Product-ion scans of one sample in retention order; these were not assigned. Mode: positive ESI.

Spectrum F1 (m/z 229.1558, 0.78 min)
<peaks>
	229.1528/100
	204.9723/29
	194.9947/4
	192.9142/9
	186.9554/13
	181.9490/18
</peaks>

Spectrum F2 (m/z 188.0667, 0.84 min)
<peaks>
	181.9565/40
	171.1121/59
	143.1162/100
	114.9695/44
</peaks>

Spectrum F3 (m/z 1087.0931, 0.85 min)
<peaks>
	1050.9580/5
	924.0143/8
	923.0175/24
	922.0129/100
	790.9833/4
	790.0213/6
	772.6284/4
	677.9523/4
	657.9810/5
	565.9594/5
	499.9686/4
	348.9908/5
	321.1619/5
	273.1939/4
	236.9526/4
	168.0970/4
	167.0434/6
	166.0895/14
</peaks>

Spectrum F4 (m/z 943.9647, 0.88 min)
<peaks>
	940.7494/35
	861.7217/77
	663.6694/52
	579.1516/63
	413.0548/58
	372.1143/37
	344.8232/69
	265.0794/81
	185.0406/79
	175.0203/100
</peaks>

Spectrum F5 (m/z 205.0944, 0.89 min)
<peaks>
	205.0968/49
	189.0735/20
	188.0718/100
	147.0672/7
	146.0572/7
</peaks>

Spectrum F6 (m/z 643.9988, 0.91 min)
<peaks>
	638.2587/22
	636.9609/32
	542.0567/98
	539.1272/17
	539.0318/100
	536.1917/34
	486.9464/65
	473.4520/29
	465.0129/55
	462.8266/71
	342.0068/95
	311.9442/62
</peaks>

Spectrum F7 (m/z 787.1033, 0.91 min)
<peaks>
	643.9983/9
	623.0248/31
	622.0220/100
	540.0189/14
	539.9902/14
	457.9994/10
	413.9730/9
	398.9650/10
	371.9652/11
	351.9575/11
	349.8737/17
	331.9518/10
	314.9522/13
	314.0226/11
	310.9875/14
	304.0109/11
	214.9925/14
	167.0398/12
</peaks>

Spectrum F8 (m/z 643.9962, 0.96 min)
<peaks>
	641.8676/29
	491.0413/54
	417.1755/100
	407.2888/48
	394.0101/49
</peaks>

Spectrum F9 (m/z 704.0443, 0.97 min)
<peaks>
	657.9676/9
	647.6743/5
	645.0071/16
	644.6031/11
	644.0103/100
	631.3276/5
	599.9966/14
	468.8125/6
	453.2271/11
	424.8949/15
	344.8573/8
</peaks>

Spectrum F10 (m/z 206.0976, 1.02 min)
<peaks>
	206.0975/13
	190.0759/3
	189.1088/5
	189.0770/22
	188.1955/2
	188.0700/100
	183.9870/6
	165.1137/5
	160.0994/7
	159.0843/4
	151.0095/4
	147.0594/7
	146.0595/17
	144.0817/6
	129.9507/5
	118.0644/2
</peaks>

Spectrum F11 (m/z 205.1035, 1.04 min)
<peaks>
	190.0756/4
	189.0728/12
	188.0690/100
	187.0038/2
	181.9528/4
	159.0966/3
	146.0576/5
	132.1039/4
	126.9819/5
	124.0359/3
</peaks>

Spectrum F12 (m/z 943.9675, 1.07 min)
<peaks>
	785.9282/61
	734.9746/47
	717.7088/61
	650.7789/47
	603.0085/48
	536.8279/42
	499.9990/36
	472.8042/50
	442.9503/24
	424.4607/100
	324.8355/18
	320.1009/52
	316.9805/47
</peaks>

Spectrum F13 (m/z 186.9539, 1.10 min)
<peaks>
	186.9562/71
	182.1315/94
	181.9515/99
	170.1501/71
	169.0806/54
	167.9725/42
	166.1164/72
	164.1160/38
	163.1159/77
	144.0825/72
	140.0760/71
	132.1062/100
	117.0001/43
	98.0597/61
	84.0454/75
</peaks>

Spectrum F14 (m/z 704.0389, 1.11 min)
<peaks>
	668.0994/17
	645.8527/10
	644.9975/21
	644.0877/45
	643.9953/100
	643.9205/17
	579.9890/17
	570.1312/15
	538.0188/21
	319.1107/6
	251.1667/16
</peaks>

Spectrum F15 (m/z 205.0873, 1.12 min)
<peaks>
	190.0842/8
	189.0729/17
	188.1325/1
	188.0702/100
	187.0020/6
	186.9555/6
	169.0482/3
	163.9456/7
	160.0704/6
	150.9656/8
	147.0594/2
	146.0570/15
	145.9539/6
	145.9323/5
	144.0795/9
	132.0836/3
</peaks>

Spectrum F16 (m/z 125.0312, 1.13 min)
<peaks>
	125.0330/100
	102.9694/44
	84.9589/65
</peaks>

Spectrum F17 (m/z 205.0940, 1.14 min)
<peaks>
	189.0743/14
	188.0706/100
	181.9422/4
	163.9399/4
	159.0909/4
	147.0563/6
	146.0604/13
	144.0756/4
	143.0719/7
	117.9776/5
</peaks>

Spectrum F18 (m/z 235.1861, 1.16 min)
<peaks>
	214.9820/19
	212.9572/10
	177.0173/24
	97.1008/21
	86.0941/100
</peaks>

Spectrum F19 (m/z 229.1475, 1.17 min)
<peaks>
	195.1352/57
	188.9450/45
	162.0204/44
	86.0978/100
	84.0437/45
</peaks>

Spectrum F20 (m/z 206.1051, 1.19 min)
<peaks>
	189.0696/30
	188.0708/100
	165.1060/9
	146.0602/29
	132.0811/14
</peaks>

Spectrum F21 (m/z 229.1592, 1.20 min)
<peaks>
	204.9628/76
	183.1036/88
	145.9725/63
	114.9708/100
</peaks>

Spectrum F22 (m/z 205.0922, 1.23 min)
<peaks>
	205.0939/34
	189.0734/17
	188.1735/1
	188.0690/100
	187.0096/3
	178.9759/5
	178.0255/5
	170.0558/8
	146.0570/11
	144.0809/8
	132.0825/9
</peaks>

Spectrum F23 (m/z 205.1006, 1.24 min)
<peaks>
	205.0982/45
	190.0748/9
	189.0741/19
	188.1691/4
	188.0702/100
	186.9988/3
	171.0754/10
	160.0913/8
	159.0981/4
	146.0608/7
	142.0606/11
	118.0672/9
	95.0846/5
</peaks>

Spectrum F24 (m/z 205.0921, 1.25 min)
<peaks>
	188.0690/100
	187.9300/3
	187.1115/6
	187.0965/4
	186.9940/8
	181.9503/4
	160.9692/6
	159.0924/5
	147.0651/10
	146.9601/7
	146.0601/10
</peaks>

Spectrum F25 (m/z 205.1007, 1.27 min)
<peaks>
	205.0984/39
	193.9830/2
	189.0751/13
	188.1485/3
	188.0699/100
	187.1359/7
	187.0065/11
	176.0170/3
	170.0908/3
	170.0530/6
	169.0861/5
	162.0566/5
	159.0927/9
	146.0602/12
	144.0827/9
	125.0074/4
	118.0642/9
</peaks>

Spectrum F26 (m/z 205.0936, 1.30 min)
<peaks>
	205.0942/22
	190.0790/4
	189.0719/22
	188.1531/2
	188.0721/100
	187.9847/4
	181.9514/5
	162.1335/6
	146.0612/10
	144.0860/9
	132.0796/4
	130.0676/6
	118.0645/9
</peaks>

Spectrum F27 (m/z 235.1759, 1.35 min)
<peaks>
	211.9410/19
	210.9506/47
	179.9250/42
	174.9823/81
	124.0364/100
</peaks>

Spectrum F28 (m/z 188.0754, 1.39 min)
<peaks>
	170.0614/100
	147.0640/73
	146.9623/59
	146.0617/95
	137.9859/66
	100.9332/46
</peaks>

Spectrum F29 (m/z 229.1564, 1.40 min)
<peaks>
	229.1531/100
	211.1441/6
	207.9545/2
	205.0149/5
	204.9688/6
	183.1121/6
	181.9479/3
	177.0902/5
	163.9354/4
	159.9687/2
	153.0850/5
	115.0862/5
	86.0949/10
</peaks>

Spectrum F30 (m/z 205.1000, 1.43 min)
<peaks>
	205.0966/24
	189.0750/18
	188.0699/100
	187.9093/1
	187.0939/2
	187.0009/3
	177.1208/2
	159.0909/2
	147.9579/3
	146.0622/6
	144.0836/1
	132.0896/4
	118.0679/3
</peaks>

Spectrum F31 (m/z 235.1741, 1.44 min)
<peaks>
	217.1081/25
	188.0109/29
	125.0268/20
	86.0955/100
</peaks>

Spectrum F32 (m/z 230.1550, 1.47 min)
<peaks>
	194.9818/93
	121.0989/93
	116.0758/100
</peaks>

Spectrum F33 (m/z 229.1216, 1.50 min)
<peaks>
	229.1207/29
	211.0539/29
	206.8965/21
	183.1127/100
	177.9772/34
	159.9648/33
	86.0975/43
</peaks>

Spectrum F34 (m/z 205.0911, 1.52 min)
<peaks>
	190.0768/3
	189.0744/9
	188.9415/1
	188.0712/100
	170.0578/3
	159.0954/3
	146.0623/11
	144.0848/8
	133.0852/2
	113.9589/4
	97.9860/4
</peaks>

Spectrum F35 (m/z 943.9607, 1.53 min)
<peaks>
	911.9835/79
	906.1265/92
	837.5388/100
	809.4586/69
	762.7889/46
	622.0214/44
	606.7230/83
	520.9022/83
	374.1257/31
	336.9336/65
</peaks>

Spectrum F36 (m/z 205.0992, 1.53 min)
<peaks>
	205.0963/10
	189.0747/13
	188.0697/100
	186.1149/4
	170.0577/7
	163.9443/4
	160.0971/4
	160.0788/8
	159.0914/12
	146.0578/17
	144.0807/4
	132.0789/9
	118.0633/7
</peaks>

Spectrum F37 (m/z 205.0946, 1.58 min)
<peaks>
	205.0954/13
	190.0774/2
	189.0717/9
	188.7925/2
	188.0707/100
	187.8344/1
	186.9950/3
	171.0646/5
	170.0591/10
	160.0911/3
	159.0895/8
	146.0579/5
	144.0770/3
	143.0114/3
	109.0647/4
</peaks>

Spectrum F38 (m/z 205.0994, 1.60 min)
<peaks>
	189.0709/13
	188.0695/100
	176.0165/2
	159.0905/4
	146.0596/7
	144.0801/2
	132.0871/3
	130.0674/3
	118.0666/4
</peaks>

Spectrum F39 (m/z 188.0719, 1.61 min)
<peaks>
	188.0687/100
	183.0177/12
	181.9590/8
	180.0187/10
	177.0147/12
	159.9707/11
	153.9506/10
	146.0578/34
	138.0037/9
	130.0920/9
	118.9659/6
	118.0623/12
</peaks>

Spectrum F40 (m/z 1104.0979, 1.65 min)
<peaks>
	1006.9667/17
	1005.9438/12
	976.9152/7
	943.9777/19
	901.9816/5
	644.0035/8
	630.1330/17
	587.0198/5
	482.9624/12
	205.0014/21
	184.1032/31
	183.0975/100
	181.0830/15
</peaks>

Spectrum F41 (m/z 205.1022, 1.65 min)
<peaks>
	189.0746/8
	188.0692/100
	181.9480/5
	180.0124/3
	170.0589/4
	160.0968/3
	160.0733/4
	159.0932/7
	146.0584/15
	144.0822/5
	133.0844/5
	132.0823/4
</peaks>

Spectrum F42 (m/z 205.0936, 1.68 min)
<peaks>
	190.1826/2
	189.0739/19
	188.1325/2
	188.0713/100
	176.0050/2
	170.0610/5
	168.8411/3
	160.0851/2
	159.0935/7
	147.0598/3
	146.0622/10
	144.0805/1
	118.0659/4
</peaks>

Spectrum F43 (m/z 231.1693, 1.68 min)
<peaks>
	231.1663/100
	185.1830/9
	185.1172/14
	155.1051/17
	117.0724/16
	115.0703/19
	103.0476/11
	90.9049/4
</peaks>

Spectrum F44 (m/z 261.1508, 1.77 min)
<peaks>
	254.8462/54
	249.0834/17
	244.1305/38
	243.1365/68
	219.0771/39
	215.0214/56
	213.0015/62
	198.1112/90
	183.0420/47
	132.1018/100
	103.0752/77
	103.0503/84
</peaks>

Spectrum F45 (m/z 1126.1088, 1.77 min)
<peaks>
	944.9770/4
	944.0078/3
	923.0154/4
	922.0593/9
	921.9946/29
	864.0939/3
	790.0089/5
	657.9745/3
	524.0610/4
	331.0391/4
	249.9307/4
	249.0778/6
	207.0930/4
	206.0929/14
	205.0958/100
	189.0677/4
	188.0709/23
	170.0592/6
</peaks>

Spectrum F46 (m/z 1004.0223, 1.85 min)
<peaks>
	945.9734/7
	944.9832/25
	943.9956/100
	922.0002/8
	902.0029/8
	880.9857/9
	803.2721/11
	736.6697/6
	679.7432/8
	640.8326/15
	575.6899/15
	572.9518/16
	554.8731/12
	505.1248/8
	417.9592/8
	350.8646/12
	286.0522/12
	257.0985/10
</peaks>

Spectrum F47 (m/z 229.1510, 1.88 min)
<peaks>
	211.1309/60
	206.9757/24
	205.0124/41
	116.0718/100
	86.0941/33
</peaks>

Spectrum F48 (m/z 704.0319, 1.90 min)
<peaks>
	664.0679/11
	645.0077/15
	644.0069/100
	622.0405/9
	601.0338/7
	582.0198/9
	478.8022/5
	435.7693/14
	404.9497/9
	386.8890/11
	177.8985/14
</peaks>

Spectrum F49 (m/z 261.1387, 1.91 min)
<peaks>
	256.9528/24
	252.9671/36
	244.1165/100
	243.1575/9
	221.9849/39
	216.9910/9
	199.0918/34
	198.1129/57
	133.1006/9
	132.1083/32
	101.0586/26
</peaks>

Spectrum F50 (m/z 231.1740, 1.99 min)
<peaks>
	203.1799/100
	194.9717/28
	185.1563/50
</peaks>

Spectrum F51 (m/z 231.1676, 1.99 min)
<peaks>
	231.1705/100
	206.9620/2
	186.1605/5
	179.0999/6
	132.1005/7
	117.0770/7
</peaks>

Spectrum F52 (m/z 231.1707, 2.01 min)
<peaks>
	231.1723/100
	213.1519/6
	188.0431/4
	186.1693/4
	154.9990/9
	132.0999/12
	116.0683/14
	112.1177/7
</peaks>

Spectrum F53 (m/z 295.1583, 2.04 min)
<peaks>
	257.0843/12
	249.1504/24
	207.8740/18
	166.0923/23
	166.0828/18
	147.1127/18
	125.0335/19
	120.0788/21
	101.0614/28
	86.0949/100
</peaks>

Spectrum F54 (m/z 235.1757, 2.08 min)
<peaks>
	228.9628/59
	217.9264/38
	213.9739/76
	210.9750/48
	201.9209/35
	187.0125/58
	152.9313/36
	123.0439/37
	86.0974/100
</peaks>

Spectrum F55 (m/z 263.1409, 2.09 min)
<peaks>
	263.1422/100
	261.1278/11
	245.0232/6
	227.1606/17
	223.0968/17
	217.1336/17
	178.0619/6
	129.1304/21
	104.0532/11
</peaks>

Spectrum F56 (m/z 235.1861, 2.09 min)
<peaks>
	217.9504/28
	216.2481/33
	210.9631/36
	194.8442/58
	191.0233/51
	166.0971/51
	162.0089/48
	160.0565/69
	86.0971/100
</peaks>

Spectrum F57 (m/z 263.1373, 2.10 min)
<peaks>
	263.1384/100
	258.9472/3
	256.9533/7
	205.0040/8
	189.1240/10
	169.9820/6
	165.0254/4
	120.0785/12
	114.0638/10
</peaks>

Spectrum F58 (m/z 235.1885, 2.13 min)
<peaks>
	210.9581/100
	125.0342/89
</peaks>

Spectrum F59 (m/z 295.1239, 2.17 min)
<peaks>
	295.1244/100
	279.1994/15
	279.0862/18
	255.2307/15
	251.1557/16
	249.1620/16
	237.0798/16
	236.1293/16
	232.0924/24
	210.9239/18
	182.0821/15
	167.1014/18
	166.0844/70
	166.0597/18
	130.0516/15
	120.0808/83
	119.0524/15
	115.0447/15
</peaks>

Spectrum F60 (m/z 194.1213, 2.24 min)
<peaks>
	194.1180/100
	183.0154/3
	177.0179/19
	170.9724/17
	169.0506/12
	166.1192/14
	117.0909/14
	89.0595/16
</peaks>

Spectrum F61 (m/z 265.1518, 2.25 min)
<peaks>
	223.0977/39
	213.1231/51
	211.9989/62
	209.1162/63
	190.0606/68
	166.0824/88
	159.0751/71
	121.0849/63
	120.0826/100
	104.0524/96
</peaks>

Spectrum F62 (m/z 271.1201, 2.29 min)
<peaks>
	271.1234/100
	253.1709/19
	249.9992/9
	249.0658/20
	246.1156/13
	228.1149/29
	226.0894/17
	212.0698/23
	184.0745/28
	173.0663/13
</peaks>

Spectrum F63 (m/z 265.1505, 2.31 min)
<peaks>
	265.1482/100
	209.0806/15
	205.0149/16
	173.1164/17
	172.9904/16
	166.0857/8
	155.1100/14
	106.0490/18
	104.0510/42
	89.0471/14
</peaks>

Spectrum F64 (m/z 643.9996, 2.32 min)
<peaks>
	594.1427/40
	589.1124/44
	514.5805/28
	484.9595/58
	420.0041/100
	413.1814/39
	370.1148/61
	350.1597/55
	321.1102/31
	295.1139/86
	263.0760/14
</peaks>

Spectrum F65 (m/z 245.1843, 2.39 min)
<peaks>
	245.1828/100
	227.1655/8
	227.1282/8
	212.2033/6
	209.1533/7
	205.9408/7
	197.1252/5
	197.0730/5
	186.1207/2
	132.0300/7
	86.0965/89
</peaks>

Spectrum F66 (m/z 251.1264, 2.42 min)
<peaks>
	251.1286/100
	236.6199/4
	198.9386/23
</peaks>

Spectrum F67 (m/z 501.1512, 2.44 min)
<peaks>
	413.1152/89
	379.0363/100
	359.2555/83
</peaks>

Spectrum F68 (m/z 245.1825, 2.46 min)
<peaks>
	245.1846/100
	239.0625/5
	237.0235/5
	229.1475/7
	227.1999/8
	198.1318/9
	187.1280/8
	187.0142/10
	183.9747/8
	167.9476/8
	132.1009/16
	128.0771/5
	87.0999/18
	86.0963/69
</peaks>

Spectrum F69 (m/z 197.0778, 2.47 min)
<peaks>
	197.0793/100
	192.0197/17
	178.0096/16
	176.0062/29
	151.0453/20
	131.9764/25
	112.0770/24
</peaks>

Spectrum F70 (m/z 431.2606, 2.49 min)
<peaks>
	431.2660/100
	413.2425/8
	396.0604/12
	390.1673/9
	380.9521/15
	373.1587/9
	371.1714/6
	353.9138/15
	304.1842/20
	294.8645/13
	285.2006/13
	279.1230/12
	256.1493/10
	244.1264/11
	230.1194/17
	213.1616/8
	211.1099/7
	134.9985/8
</peaks>

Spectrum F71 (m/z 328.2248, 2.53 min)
<peaks>
	328.2234/100
	321.1018/22
	270.1899/21
	250.0418/19
	235.8197/4
	229.1464/10
	225.1232/17
	219.0038/31
	213.1577/14
	211.1391/15
	183.1585/26
	169.1292/18
	151.0903/18
	132.1031/24
	124.0872/21
	118.9474/20
	118.0897/19
</peaks>

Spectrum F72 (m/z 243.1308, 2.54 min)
<peaks>
	225.1255/32
	220.9887/23
	199.1013/18
	197.1276/100
	174.9684/21
	165.1548/36
	123.0847/23
	84.0479/44
</peaks>

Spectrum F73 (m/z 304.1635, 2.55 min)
<peaks>
	302.2076/6
	293.1557/6
	288.1417/52
	287.1419/57
	286.1636/14
	279.8487/13
	241.1329/22
	205.0975/100
	189.0717/23
	188.0667/39
	177.0072/21
	173.0631/15
	159.0885/41
	137.0947/24
	130.0731/15
	98.0779/7
</peaks>

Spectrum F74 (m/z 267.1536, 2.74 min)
<peaks>
	267.1569/100
	249.1107/13
	196.0707/16
	167.1034/11
	166.0977/13
	164.9185/10
	95.0817/15
	85.0961/5
</peaks>

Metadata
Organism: Homo sapiens
Acquired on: maXis
Preparation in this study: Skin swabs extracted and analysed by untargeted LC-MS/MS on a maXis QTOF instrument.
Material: skin swab
Clinical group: psoriasis
Project: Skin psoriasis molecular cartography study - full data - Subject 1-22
